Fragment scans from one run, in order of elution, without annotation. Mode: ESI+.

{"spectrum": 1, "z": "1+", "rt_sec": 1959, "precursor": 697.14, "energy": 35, "mzs": [260.09,299.10,330.09,335.09,345.12,353.04], "intensities": [93,21,140,23,999,123]}

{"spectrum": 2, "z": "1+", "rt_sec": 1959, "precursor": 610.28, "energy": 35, "mzs": [174.13,195.12,236.22,365.21,366.26,368.23,397.23,398.25,434.18,436.13,448.15,449.22,577.21,578.29], "intensities": [39,182,90,139,50,115,969,237,36,137,999,229,249,87]}

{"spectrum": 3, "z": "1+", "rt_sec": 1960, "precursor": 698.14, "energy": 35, "mzs": [260.09,261.06,298.98,330.02,330.99,335.08,345.07,346.11,352.97,354.10], "intensities": [97,42,23,145,50,29,999,392,136,49]}

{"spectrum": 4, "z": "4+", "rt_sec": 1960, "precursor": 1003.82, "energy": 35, "mzs": [837.36,871.60,906.94,957.68,1050.29,1063.49,1100.44,1113.21,1141.49,1142.29,1170.03,1170.64,1205.68,1241.57], "intensities": [234,397,342,999,219,192,287,218,241,394,569,515,611,380]}

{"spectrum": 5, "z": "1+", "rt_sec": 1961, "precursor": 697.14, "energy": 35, "mzs": [260.09,298.99,330.04,335.06,345.04,353.03], "intensities": [99,21,149,26,999,119]}

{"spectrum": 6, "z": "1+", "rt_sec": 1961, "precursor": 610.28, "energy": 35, "mzs": [195.13,224.18,236.18,365.33,366.32,368.25,397.22,398.28,434.15,436.14,448.21,449.20,577.24,578.32], "intensities": [188,32,87,136,36,96,985,242,41,112,999,230,225,84]}

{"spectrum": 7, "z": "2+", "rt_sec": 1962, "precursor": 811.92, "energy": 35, "mzs": [666.53,680.18,680.97,722.76,736.36,737.08,788.31,788.98,793.64,1066.46,1164.49,1165.49,1166.48,1222.49], "intensities": [197,509,235,125,130,999,108,102,67,77,90,200,76,122]}

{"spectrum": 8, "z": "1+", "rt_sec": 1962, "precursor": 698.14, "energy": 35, "mzs": [260.10,261.09,298.97,330.04,331.06,335.00,345.11,346.09,353.04,354.02], "intensities": [96,36,21,164,74,34,999,586,146,65]}

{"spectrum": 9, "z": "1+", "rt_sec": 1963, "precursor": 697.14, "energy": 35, "mzs": [260.09,299.15,330.14,335.02,345.07,353.10], "intensities": [90,23,154,21,999,138]}

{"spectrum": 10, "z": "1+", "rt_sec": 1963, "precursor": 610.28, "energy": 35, "mzs": [174.19,195.10,224.28,236.25,365.22,366.23,368.16,397.24,398.22,436.05,448.14,449.26,577.28,578.35], "intensities": [26,169,26,95,123,48,108,999,229,116,950,217,231,83]}

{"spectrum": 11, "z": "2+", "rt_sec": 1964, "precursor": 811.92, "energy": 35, "mzs": [666.24,666.96,680.42,722.80,723.50,736.74,737.48,788.61,793.71,1066.39,1164.48,1165.54,1166.50,1222.54], "intensities": [197,164,999,161,108,956,696,215,136,111,107,270,128,159]}

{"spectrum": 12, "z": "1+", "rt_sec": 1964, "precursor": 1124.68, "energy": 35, "mzs": [863.44,864.50,898.56,994.52,995.52,1037.61,1038.55,1065.61,1066.56,1067.55,1095.55,1096.67,1105.61,1106.59], "intensities": [47,38,27,103,88,51,65,943,999,61,36,36,227,279]}

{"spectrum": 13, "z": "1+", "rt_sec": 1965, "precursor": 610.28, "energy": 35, "mzs": [174.14,195.10,236.12,365.21,366.22,368.23,397.22,398.23,434.24,436.12,448.18,449.17,577.21,578.28], "intensities": [33,175,86,147,45,129,999,217,36,126,984,221,235,79]}

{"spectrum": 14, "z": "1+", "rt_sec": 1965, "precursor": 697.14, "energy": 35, "mzs": [260.10,330.02,335.11,345.17,353.09], "intensities": [79,138,22,999,130]}

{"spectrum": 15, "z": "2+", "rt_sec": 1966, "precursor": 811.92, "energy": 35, "mzs": [666.22,666.94,680.20,680.97,722.80,736.78,737.49,788.31,789.02,793.63,1066.38,1165.51,1166.51,1222.50], "intensities": [200,129,595,345,155,999,462,172,102,103,96,263,110,106]}

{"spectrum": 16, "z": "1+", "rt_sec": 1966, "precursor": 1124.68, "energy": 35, "mzs": [863.44,864.45,949.52,994.57,995.56,1037.60,1038.58,1065.57,1066.58,1067.58,1096.48,1105.57,1106.57], "intensities": [27,38,26,52,77,32,59,518,999,54,30,112,229]}

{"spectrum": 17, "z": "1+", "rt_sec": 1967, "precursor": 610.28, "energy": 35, "mzs": [195.09,224.18,236.12,336.16,365.19,366.28,368.25,397.19,398.21,436.07,448.17,449.15,577.23,578.33], "intensities": [186,32,89,31,144,48,90,999,222,149,999,227,236,81]}

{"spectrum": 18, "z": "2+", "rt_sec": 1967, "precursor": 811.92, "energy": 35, "mzs": [666.24,666.97,679.85,680.57,681.46,722.74,723.44,736.93,737.92,788.51,1066.36,1165.47,1166.51,1222.50], "intensities": [171,65,138,536,81,98,68,999,79,141,76,170,93,82]}

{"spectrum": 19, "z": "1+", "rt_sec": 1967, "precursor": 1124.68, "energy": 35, "mzs": [863.51,864.52,948.63,994.54,995.52,1037.53,1038.58,1065.52,1066.57,1067.61,1095.50,1096.55,1105.58,1106.57], "intensities": [40,28,26,87,71,46,67,876,999,50,26,32,213,244]}

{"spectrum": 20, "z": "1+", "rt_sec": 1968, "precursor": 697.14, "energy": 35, "mzs": [260.06,299.09,330.14,345.03,353.12], "intensities": [83,27,119,999,128]}

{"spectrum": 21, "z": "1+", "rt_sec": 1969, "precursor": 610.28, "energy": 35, "mzs": [195.08,224.21,236.13,365.20,366.20,368.19,397.19,398.20,436.08,448.19,449.27,577.20,578.34,592.21], "intensities": [176,33,86,135,47,113,913,238,130,999,220,244,88,31]}

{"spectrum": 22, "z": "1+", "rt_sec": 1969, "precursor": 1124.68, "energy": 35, "mzs": [863.38,864.45,898.41,994.55,995.58,1037.58,1038.59,1065.51,1066.56,1067.52,1095.51,1096.56,1105.59,1106.58], "intensities": [43,38,23,87,82,47,62,914,999,45,38,33,218,255]}

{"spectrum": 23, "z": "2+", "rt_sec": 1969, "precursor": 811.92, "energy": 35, "mzs": [666.27,667.00,680.18,681.00,722.82,723.66,736.72,737.49,788.46,1066.46,1164.65,1165.53,1166.44,1222.50], "intensities": [235,103,649,339,179,109,999,512,200,101,133,210,98,129]}

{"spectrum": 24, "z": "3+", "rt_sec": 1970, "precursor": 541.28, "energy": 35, "mzs": [456.26,482.38,491.47,497.80,498.44,509.80,525.76,680.14,736.70,737.44], "intensities": [20,26,124,30,26,123,46,82,999,59]}

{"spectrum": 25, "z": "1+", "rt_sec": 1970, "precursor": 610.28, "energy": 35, "mzs": [174.10,195.08,236.22,365.17,366.20,368.21,380.17,397.18,398.19,436.14,448.20,449.27,577.20,578.37], "intensities": [36,186,100,134,60,108,32,976,249,118,999,229,246,77]}

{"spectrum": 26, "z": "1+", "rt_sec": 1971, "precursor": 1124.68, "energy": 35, "mzs": [864.44,994.68,995.59,1038.54,1065.58,1066.58,1067.53,1096.61,1105.64,1106.59,1107.73], "intensities": [30,32,104,55,237,999,94,46,49,275,20]}

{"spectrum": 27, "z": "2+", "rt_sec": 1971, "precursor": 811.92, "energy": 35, "mzs": [666.21,680.25,681.02,722.95,728.09,736.93,737.91,788.51,793.56,1066.42,1164.50,1165.47,1166.45,1222.53], "intensities": [154,519,194,171,66,999,59,146,92,60,86,166,72,108]}

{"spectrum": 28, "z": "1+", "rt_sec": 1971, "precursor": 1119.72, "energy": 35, "mzs": [563.54,737.22], "intensities": [999,652]}

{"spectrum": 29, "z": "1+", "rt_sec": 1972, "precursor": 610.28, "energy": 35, "mzs": [174.20,195.08,236.15,365.23,366.22,368.12,397.23,398.21,434.17,436.08,448.19,449.19,577.25,578.21], "intensities": [35,203,81,130,47,130,982,228,37,133,999,213,241,92]}

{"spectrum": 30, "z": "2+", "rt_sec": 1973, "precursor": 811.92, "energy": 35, "mzs": [666.23,667.01,680.18,680.99,722.85,736.72,737.47,788.57,793.63,1066.48,1164.44,1165.47,1166.48,1222.57], "intensities": [240,105,693,330,194,999,560,249,115,122,118,271,119,142]}

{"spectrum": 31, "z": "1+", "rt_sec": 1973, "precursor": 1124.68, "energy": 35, "mzs": [863.43,864.44,994.53,995.53,1037.63,1038.61,1062.65,1065.53,1066.57,1067.60,1095.77,1096.59,1105.71,1106.62], "intensities": [24,34,63,89,28,61,26,473,999,56,27,34,140,243]}

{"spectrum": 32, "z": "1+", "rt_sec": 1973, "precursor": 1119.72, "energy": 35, "mzs": [394.68,606.37,893.58], "intensities": [675,674,999]}

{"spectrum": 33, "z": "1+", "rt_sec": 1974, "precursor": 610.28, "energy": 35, "mzs": [195.10,224.10,236.10,365.24,366.26,368.12,397.15,398.18,436.17,448.18,449.27,577.19,578.23,592.23], "intensities": [192,39,93,127,52,124,990,263,133,999,240,237,99,36]}

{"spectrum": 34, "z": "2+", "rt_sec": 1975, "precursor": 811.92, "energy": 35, "mzs": [666.16,666.99,680.19,680.99,723.18,736.74,737.44,788.53,794.11,1066.43,1164.49,1165.48,1166.46,1222.55], "intensities": [240,127,658,361,228,999,496,231,113,106,114,265,99,154]}

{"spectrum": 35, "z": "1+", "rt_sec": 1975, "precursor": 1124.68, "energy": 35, "mzs": [863.40,864.50,899.55,994.52,995.54,1037.55,1038.67,1065.52,1066.53,1067.58,1095.70,1096.58,1105.57,1106.55], "intensities": [24,27,20,57,79,34,51,617,999,73,28,32,134,261]}

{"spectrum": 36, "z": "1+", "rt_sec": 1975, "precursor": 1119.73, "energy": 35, "mzs": [395.29,439.45,616.41,890.43,916.76,926.37,957.21,962.59,1020.74], "intensities": [278,999,459,359,299,359,599,359,578]}

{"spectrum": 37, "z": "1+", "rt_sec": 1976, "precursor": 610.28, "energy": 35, "mzs": [174.13,195.08,236.25,365.18,366.25,368.19,397.18,398.25,434.20,436.18,448.22,449.27,577.27,578.26], "intensities": [30,176,82,135,47,120,959,216,35,123,999,202,217,78]}

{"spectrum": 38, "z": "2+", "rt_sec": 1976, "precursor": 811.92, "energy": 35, "mzs": [666.19,666.99,680.19,680.97,722.80,736.74,737.46,788.54,793.57,1066.42,1164.46,1165.48,1166.47,1222.50], "intensities": [235,126,728,345,190,999,570,189,109,115,109,263,140,132]}

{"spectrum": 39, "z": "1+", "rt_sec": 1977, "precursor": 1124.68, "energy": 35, "mzs": [863.40,864.39,949.65,994.62,995.56,1037.74,1038.61,1065.57,1066.54,1067.57,1096.59,1105.67,1106.61], "intensities": [21,33,21,49,72,26,51,437,999,80,30,109,249]}

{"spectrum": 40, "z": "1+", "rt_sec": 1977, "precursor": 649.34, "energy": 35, "mzs": [211.12,300.31,344.22,364.08,369.34,410.20,477.15,551.17,573.26,599.64,603.21,620.47,631.07,631.84], "intensities": [265,597,444,389,167,291,361,171,236,500,180,291,999,169]}

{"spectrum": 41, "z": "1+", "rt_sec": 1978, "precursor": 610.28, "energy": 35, "mzs": [174.13,195.11,224.16,236.18,365.22,366.27,368.20,397.22,398.21,436.12,448.23,449.17,577.20,578.28], "intensities": [38,171,32,93,151,41,124,999,242,140,982,245,241,72]}

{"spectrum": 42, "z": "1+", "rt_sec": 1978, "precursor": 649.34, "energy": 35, "mzs": [263.18,272.94,305.56,335.19,345.05,421.26,516.23,519.43,521.38,603.99,614.14,619.29], "intensities": [342,296,342,251,481,570,728,365,137,529,999,342]}

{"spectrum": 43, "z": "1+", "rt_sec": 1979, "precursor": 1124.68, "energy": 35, "mzs": [863.44,864.49,948.55,994.55,995.55,1037.55,1038.56,1065.55,1066.55,1067.60,1095.58,1096.66,1105.59,1106.61], "intensities": [53,37,23,82,90,53,58,878,999,50,25,34,226,244]}

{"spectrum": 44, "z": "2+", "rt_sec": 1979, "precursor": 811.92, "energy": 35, "mzs": [666.46,680.21,680.92,723.25,728.47,736.70,737.45,788.46,793.51,1066.47,1164.56,1165.47,1166.46,1222.48], "intensities": [303,674,342,233,75,999,488,228,117,100,117,239,104,128]}

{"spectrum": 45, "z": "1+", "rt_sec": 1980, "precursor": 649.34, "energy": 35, "mzs": [243.22,287.93,325.38,340.51,345.03,424.15,521.31,533.54,543.35,574.38,614.79,616.77,618.25,631.15], "intensities": [85,85,64,85,109,91,121,103,128,272,97,67,131,999]}

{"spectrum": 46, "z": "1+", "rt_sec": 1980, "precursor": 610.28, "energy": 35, "mzs": [174.22,195.09,236.26,365.19,366.28,368.19,397.19,398.23,434.22,436.16,448.21,449.19,577.24,578.30], "intensities": [33,170,91,132,38,90,999,208,34,156,958,214,218,82]}

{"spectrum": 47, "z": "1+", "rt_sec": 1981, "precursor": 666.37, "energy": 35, "mzs": [215.06,307.25,325.08,392.46,469.25,486.11,486.90,505.03,552.52,553.24,588.26,608.25,631.16,648.35], "intensities": [152,149,497,133,999,248,340,153,124,94,123,109,549,195]}

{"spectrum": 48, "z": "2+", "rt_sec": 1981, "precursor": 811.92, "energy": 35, "mzs": [666.19,666.83,680.22,680.95,722.79,723.56,736.73,737.49,788.60,793.59,1164.56,1165.47,1166.39,1222.52], "intensities": [257,134,656,388,160,109,999,706,250,116,134,250,136,120]}

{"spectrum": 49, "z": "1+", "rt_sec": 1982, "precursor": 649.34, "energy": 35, "mzs": [205.40,233.18,235.21,305.32,345.22,407.38,437.14,475.10,486.25,502.15,634.26], "intensities": [290,294,172,106,688,119,264,227,106,553,999]}

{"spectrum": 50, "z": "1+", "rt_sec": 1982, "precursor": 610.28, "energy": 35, "mzs": [195.11,224.21,236.22,365.21,366.31,368.27,397.23,398.28,434.17,436.11,448.16,449.21,577.25,578.22], "intensities": [208,37,96,130,52,125,999,261,35,143,979,255,245,88]}

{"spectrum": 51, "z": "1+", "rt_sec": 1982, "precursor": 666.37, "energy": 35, "mzs": [210.31,233.11,240.38,305.20,307.27,325.22,344.95,423.28,451.26,469.16,486.70,487.34,631.27,648.66], "intensities": [177,260,160,202,314,423,192,250,227,934,397,173,999,163]}

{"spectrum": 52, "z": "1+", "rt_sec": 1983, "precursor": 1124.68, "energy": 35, "mzs": [863.40,864.47,899.51,949.61,994.51,995.57,1037.66,1038.59,1065.73,1066.61,1067.54,1096.66,1105.58,1106.59], "intensities": [32,43,22,26,38,106,30,67,552,999,70,41,88,308]}

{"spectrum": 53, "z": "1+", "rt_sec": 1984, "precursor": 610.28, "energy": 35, "mzs": [195.12,224.17,236.14,365.19,366.23,368.29,397.22,398.22,434.21,436.12,448.18,449.27,577.23,578.23], "intensities": [176,29,83,128,49,95,904,214,31,129,999,201,220,75]}

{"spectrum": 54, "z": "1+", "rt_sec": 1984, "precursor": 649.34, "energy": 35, "mzs": [221.07,289.33,315.17,345.18,365.11,387.00,388.32,405.37,413.01,436.52,482.93,555.37,617.06,631.37], "intensities": [152,243,485,836,274,354,155,555,273,213,263,139,143,999]}

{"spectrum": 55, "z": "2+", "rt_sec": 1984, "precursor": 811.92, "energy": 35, "mzs": [666.22,667.04,680.20,680.94,722.99,736.77,737.47,788.26,788.98,793.69,1066.44,1165.51,1166.54,1222.48], "intensities": [220,106,618,313,217,999,428,141,119,111,91,238,113,115]}

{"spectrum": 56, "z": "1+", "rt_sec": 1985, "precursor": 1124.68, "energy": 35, "mzs": [864.33,994.60,995.55,1038.61,1065.50,1066.54,1067.69,1096.52,1105.58,1106.58], "intensities": [29,31,80,60,321,999,71,29,78,244]}

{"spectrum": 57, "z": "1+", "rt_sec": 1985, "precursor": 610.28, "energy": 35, "mzs": [174.17,195.14,236.17,365.22,366.30,368.15,397.23,398.21,434.21,436.09,448.23,449.22,577.25,578.25], "intensities": [31,169,87,128,37,103,962,236,30,121,999,229,201,65]}

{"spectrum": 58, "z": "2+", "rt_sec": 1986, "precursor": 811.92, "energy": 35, "mzs": [666.17,666.91,679.89,680.54,681.34,722.90,723.50,736.95,737.93,788.61,794.03,1165.51,1166.48,1222.54], "intensities": [159,109,171,576,78,111,92,999,82,179,87,218,80,99]}

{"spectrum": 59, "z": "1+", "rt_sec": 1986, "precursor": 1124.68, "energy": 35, "mzs": [863.45,864.41,949.60,994.54,995.54,1037.57,1038.58,1065.57,1066.55,1067.55,1096.63,1105.74,1106.63], "intensities": [24,35,22,47,96,27,68,473,999,60,32,140,244]}

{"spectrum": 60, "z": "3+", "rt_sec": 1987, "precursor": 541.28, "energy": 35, "mzs": [482.10,491.52,497.93,510.05,526.11,583.17,680.13,736.67,737.36], "intensities": [25,85,62,74,26,27,76,999,60]}

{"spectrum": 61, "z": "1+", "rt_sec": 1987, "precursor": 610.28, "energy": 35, "mzs": [195.12,224.28,236.25,365.19,366.30,368.25,397.20,398.19,434.24,436.13,448.16,449.23,577.20,578.26], "intensities": [170,35,95,149,50,108,999,251,37,148,925,247,224,92]}

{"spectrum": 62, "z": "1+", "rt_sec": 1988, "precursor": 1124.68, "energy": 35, "mzs": [863.53,864.51,948.63,994.50,995.54,1037.54,1038.52,1065.52,1066.57,1067.67,1095.59,1096.60,1105.60,1106.61], "intensities": [38,30,27,89,79,53,71,920,999,46,30,30,214,254]}

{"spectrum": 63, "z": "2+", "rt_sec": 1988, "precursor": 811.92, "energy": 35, "mzs": [666.13,666.98,680.18,680.91,723.10,736.71,737.45,788.60,794.01,1066.47,1164.62,1165.55,1166.48,1222.48], "intensities": [195,181,725,530,257,999,779,236,110,91,131,233,148,105]}

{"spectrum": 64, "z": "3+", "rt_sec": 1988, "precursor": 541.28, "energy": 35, "mzs": [456.19,491.58,497.82,509.84,526.06,555.34,680.29,728.38,736.70,737.38], "intensities": [27,137,99,139,49,21,74,23,999,152]}

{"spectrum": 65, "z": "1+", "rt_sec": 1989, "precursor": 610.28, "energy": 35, "mzs": [195.08,224.16,236.15,365.17,366.21,368.11,397.23,398.21,436.11,448.23,449.19,577.21,578.22,592.26], "intensities": [182,33,90,123,49,111,999,212,123,979,221,229,79,29]}

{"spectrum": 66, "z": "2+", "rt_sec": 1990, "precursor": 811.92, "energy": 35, "mzs": [666.22,667.03,680.22,680.94,722.97,736.73,737.43,788.59,794.03,1066.43,1164.48,1165.47,1166.48,1222.51], "intensities": [276,170,720,399,281,999,629,241,93,112,120,252,125,120]}

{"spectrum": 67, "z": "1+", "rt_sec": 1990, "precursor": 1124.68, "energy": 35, "mzs": [863.57,864.43,949.52,994.54,995.54,1037.52,1038.59,1062.65,1065.57,1066.53,1067.55,1096.57,1105.58,1106.58], "intensities": [24,30,28,50,81,24,63,21,460,999,59,37,104,284]}

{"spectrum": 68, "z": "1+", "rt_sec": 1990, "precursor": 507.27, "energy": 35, "mzs": [213.02,243.05,261.34,283.28,293.23,317.51,331.09,335.32,430.06,435.28,471.22,485.19,489.23,498.90], "intensities": [73,150,231,81,81,75,336,957,160,76,929,87,999,256]}

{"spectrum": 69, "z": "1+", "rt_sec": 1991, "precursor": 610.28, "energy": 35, "mzs": [174.15,195.13,236.24,365.23,366.23,368.16,397.27,398.25,434.16,436.16,448.18,449.20,577.22,578.21], "intensities": [30,184,87,141,55,123,999,240,30,119,971,225,228,99]}

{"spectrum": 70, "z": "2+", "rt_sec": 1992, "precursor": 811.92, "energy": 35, "mzs": [666.17,667.02,680.19,680.96,722.82,727.98,736.78,737.49,788.42,1066.42,1164.55,1165.51,1166.48,1222.45], "intensities": [206,100,634,288,166,102,999,429,141,93,102,207,99,133]}

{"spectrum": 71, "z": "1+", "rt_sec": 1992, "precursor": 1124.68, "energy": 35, "mzs": [863.55,864.53,899.53,994.50,995.50,1037.60,1038.61,1065.55,1066.57,1067.58,1095.53,1096.64,1105.61,1106.57], "intensities": [40,33,26,94,81,57,48,999,884,44,28,31,232,241]}

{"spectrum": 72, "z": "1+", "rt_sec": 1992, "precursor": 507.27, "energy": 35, "mzs": [205.38,261.24,269.12,281.43,283.24,317.29,335.32,350.99,453.39,470.09,471.02,489.04,489.70,497.38], "intensities": [68,204,78,61,78,64,963,60,42,44,770,999,74,57]}

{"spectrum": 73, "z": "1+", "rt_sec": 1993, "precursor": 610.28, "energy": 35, "mzs": [195.04,224.18,236.15,365.19,366.32,368.30,397.23,398.24,434.32,436.11,448.18,449.27,577.18,578.35], "intensities": [175,31,86,142,53,92,999,220,34,163,994,250,200,100]}

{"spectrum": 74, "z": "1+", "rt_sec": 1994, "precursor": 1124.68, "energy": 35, "mzs": [863.52,864.44,899.56,994.53,995.56,1037.57,1038.57,1065.53,1066.54,1067.60,1095.58,1096.58,1105.56,1106.56], "intensities": [42,35,22,68,79,35,60,741,999,63,31,36,170,272]}

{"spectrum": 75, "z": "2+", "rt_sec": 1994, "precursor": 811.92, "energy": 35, "mzs": [666.43,680.28,681.03,722.80,728.09,736.96,737.88,788.54,793.52,1066.47,1164.56,1165.50,1166.45,1222.52], "intensities": [193,509,232,132,62,999,81,171,72,78,93,185,94,80]}

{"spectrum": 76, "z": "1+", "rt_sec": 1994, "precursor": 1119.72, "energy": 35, "mzs": [436.24,615.44,794.02,863.34,890.99,907.59], "intensities": [340,437,999,486,366,564]}

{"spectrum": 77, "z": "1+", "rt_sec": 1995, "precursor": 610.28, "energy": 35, "mzs": [174.14,195.14,236.16,365.22,366.22,368.19,369.21,397.20,398.21,436.10,448.16,449.17,577.21,578.21], "intensities": [34,183,90,151,58,114,31,991,251,127,999,217,224,83]}

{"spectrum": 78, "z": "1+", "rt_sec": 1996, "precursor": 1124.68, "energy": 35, "mzs": [863.45,864.44,949.65,994.53,995.60,1037.69,1038.61,1065.53,1066.54,1067.64,1095.50,1096.57,1105.60,1106.59], "intensities": [38,35,23,69,76,45,63,672,999,65,22,35,149,256]}

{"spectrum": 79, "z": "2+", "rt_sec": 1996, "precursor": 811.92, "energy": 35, "mzs": [666.24,667.05,680.17,681.00,722.96,736.72,737.44,788.54,793.98,1066.43,1164.46,1165.47,1166.53,1222.49], "intensities": [261,107,747,364,271,999,557,224,103,111,114,261,114,136]}

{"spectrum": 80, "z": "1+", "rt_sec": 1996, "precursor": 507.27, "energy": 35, "mzs": [173.22,205.15,221.33,278.15,317.18,335.33,353.27,358.31,395.61,467.07,471.10,479.09,488.95,497.89], "intensities": [54,67,68,42,115,622,50,58,73,121,185,41,999,194]}

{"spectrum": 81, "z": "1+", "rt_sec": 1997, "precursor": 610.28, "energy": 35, "mzs": [195.10,236.13,365.16,366.23,368.18,397.19,398.21,436.05,437.15,448.19,449.20,577.20,578.20,592.24], "intensities": [178,77,134,39,118,950,227,124,36,999,206,240,71,37]}

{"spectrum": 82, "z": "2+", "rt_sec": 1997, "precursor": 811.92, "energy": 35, "mzs": [666.26,667.02,680.17,680.97,723.00,736.96,737.82,788.62,1066.42,1164.40,1165.46,1166.45,1222.57,1223.56], "intensities": [179,89,442,287,175,999,113,141,66,73,166,96,78,61]}

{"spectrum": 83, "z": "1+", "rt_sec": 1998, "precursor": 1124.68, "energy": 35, "mzs": [863.46,864.45,994.53,995.50,1037.55,1038.58,1062.74,1065.54,1066.56,1067.54,1095.54,1096.71,1105.59,1106.62], "intensities": [32,40,64,86,43,79,22,698,999,53,26,30,177,248]}

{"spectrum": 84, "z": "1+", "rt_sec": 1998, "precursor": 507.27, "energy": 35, "mzs": [261.20,317.35,331.45,335.34,395.95,397.11,409.67,413.30,471.27,475.56,476.30,477.28,489.09,489.92], "intensities": [48,60,36,898,36,61,39,95,395,74,94,118,999,65]}

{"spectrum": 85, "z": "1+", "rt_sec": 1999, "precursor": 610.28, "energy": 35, "mzs": [195.07,236.15,365.25,366.32,368.15,397.22,398.22,434.17,436.04,448.20,449.23,577.27,578.32,592.21], "intensities": [150,96,145,47,112,999,229,31,117,952,191,210,76,33]}

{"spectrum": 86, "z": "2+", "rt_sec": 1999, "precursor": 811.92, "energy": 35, "mzs": [666.18,680.26,681.00,722.76,723.61,736.71,737.37,788.52,793.68,1066.41,1164.55,1165.53,1166.45,1222.50], "intensities": [260,791,284,187,109,999,476,255,127,117,121,266,120,152]}

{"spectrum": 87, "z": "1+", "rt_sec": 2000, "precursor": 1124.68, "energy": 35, "mzs": [863.51,864.57,899.64,994.48,995.53,1037.51,1038.55,1065.50,1066.56,1067.66,1095.71,1096.55,1105.58,1106.61], "intensities": [33,34,22,67,79,39,62,723,999,56,31,30,179,243]}

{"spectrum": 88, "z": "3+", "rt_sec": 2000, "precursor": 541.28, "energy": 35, "mzs": [491.03,491.64,497.67,509.78,525.74,680.20,736.63,737.38], "intensities": [32,106,33,77,42,62,999,139]}

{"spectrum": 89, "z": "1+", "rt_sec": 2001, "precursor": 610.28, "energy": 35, "mzs": [174.13,195.08,224.22,236.15,365.19,366.25,368.22,397.20,398.20,436.14,448.23,449.29,577.24,578.22], "intensities": [37,185,33,98,133,52,125,999,244,117,984,239,214,88]}

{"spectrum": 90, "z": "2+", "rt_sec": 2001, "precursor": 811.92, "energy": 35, "mzs": [666.27,667.00,680.18,680.99,722.97,736.73,737.43,788.33,794.00,1066.41,1164.44,1165.47,1166.43,1222.50], "intensities": [223,106,649,359,245,999,577,137,88,115,93,249,105,135]}

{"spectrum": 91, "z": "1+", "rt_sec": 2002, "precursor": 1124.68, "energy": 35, "mzs": [863.56,864.49,949.54,994.46,995.54,1037.58,1038.56,1065.59,1066.57,1067.68,1095.61,1096.59,1105.54,1106.57], "intensities": [34,36,22,73,79,42,60,792,999,52,28,28,164,257]}

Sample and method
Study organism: Spinacia oleracea
MS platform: LTQ-FT (Thermo Fisher Scientific)
Sample: treatment: UV cut film; tissue: leaf; cultivar: Kanaji; organism: Spinacia oleracea
Repository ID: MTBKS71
